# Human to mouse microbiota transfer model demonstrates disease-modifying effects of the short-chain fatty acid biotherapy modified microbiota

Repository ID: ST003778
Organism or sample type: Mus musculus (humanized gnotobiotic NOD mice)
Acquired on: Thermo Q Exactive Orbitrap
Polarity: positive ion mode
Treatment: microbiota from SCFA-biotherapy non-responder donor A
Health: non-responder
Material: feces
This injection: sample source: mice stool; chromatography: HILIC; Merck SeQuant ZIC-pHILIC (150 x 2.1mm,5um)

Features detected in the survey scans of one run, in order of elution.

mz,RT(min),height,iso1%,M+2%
561.2928,3.93,1.6e6,-,-
378.2377,3.93,1.5e6,-,-
614.3861,3.93,1.4e6,57,-
590.3061,3.93,1.2e6,-,-
518.3223,3.93,1.1e6,-,-
492.3709,3.93,1.1e6,-,-
602.3108,3.93,1.0e6,-,-
523.3608,3.94,4.2e6,-,-
233.1541,3.94,3.2e6,-,-
553.3401,3.94,2.5e6,-,-
151.0969,3.94,2.5e6,-,-
525.2719,3.94,1.8e6,-,-
217.1076,3.94,1.4e6,-,-
768.4771,3.94,1.4e6,-,-
460.2438,3.94,1.1e6,-,-
387.2173,3.94,9.8e5,-,-
344.1530,3.96,2.4e6,-,-
485.3269,3.96,1.9e6,-,-
696.4369,3.96,1.5e6,-,-
286.2747,3.96,1.4e6,-,-
534.3008,3.96,1.4e6,-,-
213.1491,3.96,1.3e6,-,-
505.3742,3.96,1.0e6,-,-
436.2448,3.96,1.0e6,-,-
429.3063,3.96,9.8e5,-,-
433.3321,3.96,9.8e5,-,-
459.3133,3.96,9.5e5,-,-
589.3021,3.97,2.7e6,-,-
424.3417,3.97,1.2e6,-,-
680.4244,3.99,1.2e6,-,-
151.1122,3.99,9.7e5,-,-
415.3224,3.99,9.1e5,-,-
570.3598,4.00,1.9e6,-,-
253.2168,4.00,1.4e6,-,-
400.3425,4.00,1.3e6,-,-
530.3713,4.00,1.2e6,-,-
535.3118,4.00,1.0e6,-,-
448.3442,4.00,9.2e5,-,-
585.2926,4.02,4.5e6,35,-
316.3215,4.02,3.7e6,-,-
339.2533,4.02,1.8e6,-,-
358.1324,4.02,1.8e6,-,-
652.4127,4.02,1.6e6,-,-
247.1545,4.02,1.6e6,-,-
303.2318,4.02,1.5e6,-,-
445.2905,4.02,1.4e6,-,-
724.4519,4.02,1.3e6,-,-
439.3009,4.02,1.3e6,-,-
506.4075,4.02,1.1e6,-,-
614.8868,4.02,9.1e5,-,-
267.1594,4.02,9.0e5,-,-
304.2850,4.03,3.2e6,26,-
533.2957,4.03,3.2e6,-,-
478.2556,4.03,2.1e6,-,-
234.1492,4.03,2.0e6,-,-
544.3421,4.03,1.4e6,-,-
289.2379,4.03,1.3e6,-,-
251.1859,4.03,1.2e6,-,-
658.9144,4.03,1.2e6,-,-
119.0859,4.03,1.0e6,-,-
462.2616,4.05,1.7e6,-,-
784.4902,4.05,1.3e6,-,-
574.3994,4.05,1.2e6,-,-
482.3988,4.05,9.3e5,-,-
163.1333,4.06,2.9e6,-,-
608.3867,4.06,2.2e6,-,-
271.2274,4.06,1.7e6,-,-
337.2379,4.06,1.4e6,-,-
423.3187,4.06,1.2e6,-,-
740.4639,4.06,1.2e6,-,-
328.3218,4.06,1.0e6,-,-
541.3753,4.06,9.0e5,-,-
480.3458,4.08,4.0e6,-,-
264.1811,4.08,3.1e6,-,-
510.3539,4.08,2.3e6,-,-
344.2579,4.08,2.1e6,-,-
584.3249,4.08,1.6e6,-,-
353.2327,4.08,1.2e6,-,-
473.3275,4.08,1.0e6,-,-
508.3374,4.08,9.5e5,-,-
450.3589,4.08,9.1e5,-,-
283.2830,4.09,4.4e6,-,-
333.2640,4.09,3.1e6,-,-
305.2500,4.09,1.6e6,-,-
680.9256,4.09,1.1e6,-,-
464.2422,4.09,1.1e6,-,-
191.1074,4.09,1.0e6,-,-
357.2386,4.09,9.7e5,-,-
452.3208,4.09,9.1e5,-,-
239.1647,4.09,8.7e5,-,-
478.2933,4.11,3.3e6,-,-
503.3362,4.11,2.0e6,-,-
564.3601,4.11,2.0e6,-,-
416.2164,4.11,1.9e6,-,-
508.3727,4.11,1.5e6,-,-
332.3164,4.11,1.3e6,-,-
467.3032,4.11,1.2e6,-,-
265.1812,4.11,1.0e6,-,-
346.1318,4.11,8.8e5,-,-
363.1948,4.12,1.4e6,-,-
